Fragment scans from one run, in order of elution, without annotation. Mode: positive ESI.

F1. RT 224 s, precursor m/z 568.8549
strong (above 25% of base peak):
89.060 133.086 166.089 177.110 221.139 265.166 567.300
weak (below 25%):
144.077 188.105 568.854

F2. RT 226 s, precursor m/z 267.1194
strong (above 25% of base peak):
267.118
weak (below 25%):
81.063 95.083 107.084 125.096 127.108 165.091 207.101 211.028 240.057

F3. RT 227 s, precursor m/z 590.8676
strong (above 25% of base peak):
89.059 133.085 177.110 589.313
weak (below 25%):
188.104 199.125 210.115 221.136 243.155 590.867

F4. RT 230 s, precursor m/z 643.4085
strong (above 25% of base peak):
89.061 133.086 166.092 177.112 221.141 634.893 635.394 635.906 637.386 643.410

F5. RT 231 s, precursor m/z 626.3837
strong (above 25% of base peak):
623.033 624.036
weak (below 25%):
89.060 133.084 177.112 221.134 243.149 265.167

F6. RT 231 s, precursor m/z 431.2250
strong (above 25% of base peak):
431.225
weak (below 25%):
80.055 89.060 102.067 124.082 133.086 155.100 177.112 178.115 188.105

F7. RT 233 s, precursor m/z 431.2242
strong (above 25% of base peak):
431.225
weak (below 25%):
87.042 89.060 102.068 124.080 133.085 146.094 155.099 177.113 221.133

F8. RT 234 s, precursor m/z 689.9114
strong (above 25% of base peak):
87.045 89.061 133.082 144.075 177.115 678.922 679.423 687.444 687.943 689.918

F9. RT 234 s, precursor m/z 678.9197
strong (above 25% of base peak):
89.059 133.085 177.112 221.137 677.366
weak (below 25%):
207.024 210.130 304.685 592.987 678.912

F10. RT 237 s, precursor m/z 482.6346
strong (above 25% of base peak):
80.055 89.059 102.068 124.080 133.085 155.101 166.094 177.113
weak (below 25%):
87.046 215.127

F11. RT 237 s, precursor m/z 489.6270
strong (above 25% of base peak):
89.060 133.087 144.077 177.111
weak (below 25%):
80.053 102.068 124.080 131.072 146.069 287.168

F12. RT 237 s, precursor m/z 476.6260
strong (above 25% of base peak):
89.060 124.081 133.084 146.093 177.112
weak (below 25%):
80.053 102.068 155.099 168.107 199.124

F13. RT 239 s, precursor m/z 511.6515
strong (above 25% of base peak):
89.058 133.085 166.091 177.113 215.127 221.139
weak (below 25%):
102.069 188.103 479.288 497.296

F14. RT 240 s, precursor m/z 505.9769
strong (above 25% of base peak):
89.060 102.066 124.081 133.086 155.098 177.113
weak (below 25%):
80.054 146.094 199.124 221.140

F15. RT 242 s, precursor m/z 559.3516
strong (above 25% of base peak):
215.127
weak (below 25%):
133.085 216.130 259.154 303.180 523.315 541.323 542.327 557.309 559.356

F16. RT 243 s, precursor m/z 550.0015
strong (above 25% of base peak):
89.060 133.085 177.110 199.127 221.138
weak (below 25%):
80.056 102.067 124.080 155.099 168.108

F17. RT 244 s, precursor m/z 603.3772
strong (above 25% of base peak):
215.127
weak (below 25%):
133.085 216.130 259.153 303.181 567.340 568.344 585.343 601.341 603.379

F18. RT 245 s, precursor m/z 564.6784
strong (above 25% of base peak):
89.058 102.068 133.085 155.100 177.115 199.124
weak (below 25%):
103.040 131.068 168.108 243.153

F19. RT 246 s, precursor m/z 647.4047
strong (above 25% of base peak):
215.128 647.405
weak (below 25%):
89.061 133.086 216.130 241.144 259.152 303.179 611.363 629.369

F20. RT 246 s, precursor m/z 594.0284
strong (above 25% of base peak):
89.060 133.084 168.106 177.111 221.135
weak (below 25%):
87.046 146.092 155.096 232.124 243.140

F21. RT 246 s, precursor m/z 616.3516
strong (above 25% of base peak):
87.045 177.112 215.125 243.155 245.939 246.922 290.924 558.016 614.361 616.357

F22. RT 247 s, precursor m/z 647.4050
strong (above 25% of base peak):
215.128
weak (below 25%):
89.058 133.087 216.132 259.153 303.180 611.370 629.375 644.010 647.401

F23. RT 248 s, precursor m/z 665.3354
strong (above 25% of base peak):
665.336
weak (below 25%):
89.059 164.091 191.089 239.082 277.015 306.063 451.211 585.260 647.644

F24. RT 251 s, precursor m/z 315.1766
strong (above 25% of base peak):
315.177
weak (below 25%):
79.053 134.992 177.079 255.153 257.130 265.110 279.159 299.140 299.248

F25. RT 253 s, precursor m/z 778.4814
strong (above 25% of base peak):
215.126 259.154 303.180 778.484
weak (below 25%):
89.061 155.067 241.140 314.107 742.963 764.464

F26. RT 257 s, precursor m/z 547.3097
strong (above 25% of base peak):
547.304
weak (below 25%):
87.043 143.110 148.061 166.090 177.115 199.134 259.015 544.283 545.254

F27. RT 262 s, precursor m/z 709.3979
strong (above 25% of base peak):
709.400
weak (below 25%):
180.080 249.145 269.809 285.813 295.922 399.200 625.400 706.329 707.432

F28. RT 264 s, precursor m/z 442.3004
strong (above 25% of base peak):
143.107
weak (below 25%):
89.060 144.110 177.111 221.140 327.214 424.939 425.271 426.266 442.299

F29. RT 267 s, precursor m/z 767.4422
strong (above 25% of base peak):
767.433
weak (below 25%):
89.059 168.108 177.021 177.117 199.131 251.880 642.016 711.273 765.424

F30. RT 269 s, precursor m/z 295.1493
strong (above 25% of base peak):
295.150
weak (below 25%):
95.086 155.107 175.113 194.106 235.129 238.111 255.127 271.158 293.136

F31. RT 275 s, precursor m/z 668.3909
strong (above 25% of base peak):
668.387
weak (below 25%):
143.111 195.144 274.149 292.136 306.178 411.174 629.226 665.385 665.435

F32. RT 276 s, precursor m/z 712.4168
strong (above 25% of base peak):
712.415
weak (below 25%):
178.080 305.138 329.204 409.201 429.125 534.325 606.978 709.291 709.471

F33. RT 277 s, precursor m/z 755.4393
strong (above 25% of base peak):
755.440
weak (below 25%):
143.110 144.109 147.112 318.156 429.108 549.203 631.282 751.478 752.472

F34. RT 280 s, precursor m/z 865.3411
strong (above 25% of base peak):
865.344
weak (below 25%):
210.121 253.150 254.167 386.094 555.871 665.290 670.240 862.372 862.419

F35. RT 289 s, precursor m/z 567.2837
strong (above 25% of base peak):
564.381 567.277
weak (below 25%):
144.077 157.109 161.140 167.101 203.080 227.165 307.019 565.394

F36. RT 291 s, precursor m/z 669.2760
strong (above 25% of base peak):
669.277
weak (below 25%):
98.073 227.142 284.189 353.204 489.200 588.611 623.040 666.843 667.373

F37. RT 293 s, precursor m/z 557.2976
strong (above 25% of base peak):
557.296
weak (below 25%):
111.087 114.066 133.083 175.140 284.042 411.212 415.995 501.048 541.379

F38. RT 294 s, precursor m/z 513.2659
strong (above 25% of base peak):
513.266
weak (below 25%):
188.102 192.147 229.125 238.002 242.155 289.023 356.712 391.172 452.848

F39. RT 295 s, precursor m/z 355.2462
strong (above 25% of base peak):
355.244
weak (below 25%):
133.106 197.093 226.073 231.149 280.239 314.269 335.139 335.219 353.234

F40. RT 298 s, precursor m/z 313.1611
strong (above 25% of base peak):
313.163
weak (below 25%):
79.054 122.106 149.096 152.115 168.040 203.901 212.129 279.248 303.177

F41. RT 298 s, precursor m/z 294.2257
strong (above 25% of base peak):
171.138
weak (below 25%):
84.958 89.064 165.086 165.126 172.140 202.050 221.112 277.216 278.267

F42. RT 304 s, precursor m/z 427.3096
strong (above 25% of base peak):
171.137
weak (below 25%):
172.139 409.279

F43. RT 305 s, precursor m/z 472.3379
strong (above 25% of base peak):
171.138
weak (below 25%):
89.059 133.085 172.141 453.307 470.333

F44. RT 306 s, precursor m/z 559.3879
strong (above 25% of base peak):
171.138
weak (below 25%):
89.059 133.086 172.142 541.357 542.361 559.388

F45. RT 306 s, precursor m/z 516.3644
strong (above 25% of base peak):
171.138
weak (below 25%):
133.086 172.141 497.332 514.358

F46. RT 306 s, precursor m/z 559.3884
strong (above 25% of base peak):
171.138 541.358
weak (below 25%):
89.059 133.085 172.141 542.361 559.388

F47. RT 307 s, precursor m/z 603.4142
strong (above 25% of base peak):
171.138
weak (below 25%):
89.059 133.085 172.141 585.384 586.387 603.414

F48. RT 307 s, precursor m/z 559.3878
strong (above 25% of base peak):
171.137
weak (below 25%):
89.059 133.085 172.141 541.358 542.362 559.387

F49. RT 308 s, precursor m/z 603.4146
strong (above 25% of base peak):
171.137 603.415
weak (below 25%):
89.060 133.086 172.141 585.385 586.389

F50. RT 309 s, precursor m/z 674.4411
strong (above 25% of base peak):
171.138
weak (below 25%):
89.060 133.085 172.141 303.216 674.442

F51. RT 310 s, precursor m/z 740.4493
strong (above 25% of base peak):
740.450
weak (below 25%):
171.138 172.141 595.332 736.492 737.491

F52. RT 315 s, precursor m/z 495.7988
strong (above 25% of base peak):
171.136
weak (below 25%):
119.083 133.088 356.228 373.210 391.133 395.234 432.172 493.240 493.758

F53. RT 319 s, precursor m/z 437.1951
strong (above 25% of base peak):
437.197
weak (below 25%):
91.057 105.036 313.042 357.156 373.101 412.129 413.130 430.106 430.692

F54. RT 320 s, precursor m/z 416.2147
strong (above 25% of base peak):
119.085
weak (below 25%):
120.090 135.080 147.067

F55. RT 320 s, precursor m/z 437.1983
strong (above 25% of base peak):
437.193
weak (below 25%):
240.986 357.187 394.110 406.150 407.109 412.136 416.183 422.737 430.137

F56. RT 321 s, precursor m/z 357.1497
strong (above 25% of base peak):
357.148
weak (below 25%):
109.098 121.097 189.039 230.090 234.239 296.227 313.182 332.201 333.194

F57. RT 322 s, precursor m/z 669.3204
strong (above 25% of base peak):
357.149
weak (below 25%):
238.151 343.123 358.152 359.150 443.779 489.351 571.347 667.318 669.328

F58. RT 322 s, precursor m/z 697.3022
strong (above 25% of base peak):
697.311
weak (below 25%):
133.086 171.118 255.171 301.153 397.196 577.264 637.285 638.276 694.433

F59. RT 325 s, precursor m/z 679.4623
strong (above 25% of base peak):
679.463
weak (below 25%):
144.076 357.142 371.168 405.179 444.211 555.320 557.301 639.372 677.447

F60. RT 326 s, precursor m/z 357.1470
strong (above 25% of base peak):
357.149
weak (below 25%):
145.098 172.120 311.175 315.183 331.194 333.185 338.219 355.161 355.195

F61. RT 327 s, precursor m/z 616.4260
strong (above 25% of base peak):
185.152 243.939 245.932 289.942 351.962 455.977 475.992 477.989 540.010 613.343

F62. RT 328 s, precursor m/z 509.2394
strong (above 25% of base peak):
509.232
weak (below 25%):
109.104 139.154 143.109 297.165 389.193 390.198 449.221 507.177 507.280

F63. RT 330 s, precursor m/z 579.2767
strong (above 25% of base peak):
579.282
weak (below 25%):
81.068 98.983 137.134 269.216 321.245 381.226 399.222 459.233 519.261

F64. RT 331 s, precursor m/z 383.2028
strong (above 25% of base peak):
383.207
weak (below 25%):
83.052 98.981 112.064 121.100 177.087 185.115 217.190 381.115 381.238

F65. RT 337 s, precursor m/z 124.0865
strong (above 25% of base peak):
124.086
weak (below 25%):
84.044

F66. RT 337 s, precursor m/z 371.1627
strong (above 25% of base peak):
371.164
weak (below 25%):
105.067 127.165 147.068 230.115 252.785 346.208 347.216 369.177 369.233

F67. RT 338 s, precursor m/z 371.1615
strong (above 25% of base peak):
371.164
weak (below 25%):
95.088 156.075 171.015 185.030 247.930 328.203 329.200 330.216 346.215

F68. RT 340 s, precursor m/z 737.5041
strong (above 25% of base peak):
737.500
weak (below 25%):
157.106 221.139 297.184 371.157 405.162 599.329 733.546 734.559 735.304

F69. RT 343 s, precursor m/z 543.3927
strong (above 25% of base peak):
199.169
weak (below 25%):
133.086 200.173 525.363 526.367 543.393

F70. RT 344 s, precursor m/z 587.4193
strong (above 25% of base peak):
199.169
weak (below 25%):
89.059 133.085 200.172 569.389 570.393 587.419

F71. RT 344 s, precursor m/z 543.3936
strong (above 25% of base peak):
199.169
weak (below 25%):
200.172 525.362 543.391

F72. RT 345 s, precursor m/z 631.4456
strong (above 25% of base peak):
199.169 631.445
weak (below 25%):
89.059 133.086 200.172 613.417 614.418

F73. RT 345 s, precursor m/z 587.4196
strong (above 25% of base peak):
199.169
weak (below 25%):
89.059 133.086 200.173 569.391 570.395 587.420

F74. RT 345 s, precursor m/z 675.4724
strong (above 25% of base peak):
199.169
weak (below 25%):
89.059 133.085 200.173 657.442 675.472

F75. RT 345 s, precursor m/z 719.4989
strong (above 25% of base peak):
199.169
weak (below 25%):
89.060 133.085 200.171 701.470 719.496

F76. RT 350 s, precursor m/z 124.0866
strong (above 25% of base peak):
124.086
weak (below 25%):
123.092 124.039 124.056

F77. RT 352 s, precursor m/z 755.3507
strong (above 25% of base peak):
695.325 753.369 755.347
weak (below 25%):
133.087 169.099 373.238 573.304 635.325 636.297 693.342

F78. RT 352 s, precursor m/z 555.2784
strong (above 25% of base peak):
555.278
weak (below 25%):
133.085 177.128 213.148 281.230 473.351 492.172 495.252 526.016 553.310

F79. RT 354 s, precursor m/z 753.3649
strong (above 25% of base peak):
753.371
weak (below 25%):
117.073 313.218 393.240 575.289 633.326 635.310 693.353 751.350 751.398

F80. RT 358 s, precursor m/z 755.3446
strong (above 25% of base peak):
753.498 755.349
weak (below 25%):
171.136 215.129 253.193 635.303 695.328 696.327 753.371

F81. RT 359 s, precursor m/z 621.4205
strong (above 25% of base peak):
540.006 621.418
weak (below 25%):
245.937 289.942 331.954 413.977 455.987 475.996 477.989 558.015

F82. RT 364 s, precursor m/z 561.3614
strong (above 25% of base peak):
561.361
weak (below 25%):
89.057 131.092 167.068 279.827 298.166 512.323 549.358 554.018 559.386

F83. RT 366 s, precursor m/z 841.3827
strong (above 25% of base peak):
781.367 839.400 841.385
weak (below 25%):
145.102 279.208 481.256 599.318 721.342 779.395 782.377

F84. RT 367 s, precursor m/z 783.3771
strong (above 25% of base peak):
723.377 781.401 783.377
weak (below 25%):
133.085 173.132 199.147 543.289 603.317 721.378 778.195

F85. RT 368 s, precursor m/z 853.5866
strong (above 25% of base peak):
853.592
weak (below 25%):
147.079 178.128 385.179 767.450 793.426 795.390 796.393 849.562 850.570

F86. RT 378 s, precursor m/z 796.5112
strong (above 25% of base peak):
796.512
weak (below 25%):
227.201 228.203 595.331 792.557 793.477 793.979 794.482

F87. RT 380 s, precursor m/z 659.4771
strong (above 25% of base peak):
227.200
weak (below 25%):
89.060 133.086 228.204 641.447 642.450 659.477

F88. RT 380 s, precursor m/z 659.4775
strong (above 25% of base peak):
227.200 659.477
weak (below 25%):
89.059 133.085 228.204 641.447 642.451

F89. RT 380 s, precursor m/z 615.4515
strong (above 25% of base peak):
227.200
weak (below 25%):
89.060 133.086 228.204 597.421 598.424 615.452

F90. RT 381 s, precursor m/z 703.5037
strong (above 25% of base peak):
227.200
weak (below 25%):
89.060 133.086 228.204 685.474 703.503

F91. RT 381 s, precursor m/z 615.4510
strong (above 25% of base peak):
227.200
weak (below 25%):
89.060 133.086 228.203 597.422 598.424 615.451

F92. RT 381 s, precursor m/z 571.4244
strong (above 25% of base peak):
227.200
weak (below 25%):
133.085 228.204 553.395 554.398 571.425

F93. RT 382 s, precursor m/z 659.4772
strong (above 25% of base peak):
227.200
weak (below 25%):
89.059 133.085 228.204 641.448 659.478

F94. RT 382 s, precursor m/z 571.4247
strong (above 25% of base peak):
227.200
weak (below 25%):
133.086 228.204 553.395 554.400 571.426

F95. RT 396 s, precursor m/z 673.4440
strong (above 25% of base peak):
133.088 673.451
weak (below 25%):
87.046 247.208 257.232 309.283 490.569 670.373 670.458 670.933

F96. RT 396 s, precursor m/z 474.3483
strong (above 25% of base peak):
117.089 175.129 363.163 419.242 474.344
weak (below 25%):
175.020 176.134 204.152 234.186 244.983

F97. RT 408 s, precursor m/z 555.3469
strong (above 25% of base peak):
227.200 255.231 555.347
weak (below 25%):
89.060 133.085 166.093 177.112 228.205 256.232 553.338

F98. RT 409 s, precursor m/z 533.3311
strong (above 25% of base peak):
255.231 531.382 533.333
weak (below 25%):
89.058 133.085 177.109 188.106 227.201 256.238 530.849

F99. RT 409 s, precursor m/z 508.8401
strong (above 25% of base peak):
255.232
weak (below 25%):
89.060 133.085 210.113 227.201 228.204 256.235 500.327 507.293 508.836

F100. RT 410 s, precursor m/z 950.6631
strong (above 25% of base peak):
255.232 950.662
weak (below 25%):
133.086 256.236

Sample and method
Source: Homo sapiens
Instrument: maXis impact HD
Preparation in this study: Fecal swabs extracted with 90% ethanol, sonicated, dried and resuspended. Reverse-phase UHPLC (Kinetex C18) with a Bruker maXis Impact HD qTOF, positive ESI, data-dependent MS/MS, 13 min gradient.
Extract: 90% ethanol-water
Method: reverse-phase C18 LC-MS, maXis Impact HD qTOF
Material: stool (fecal swab)
Project: American Gut Phase 1 - Metabolomics
MassIVE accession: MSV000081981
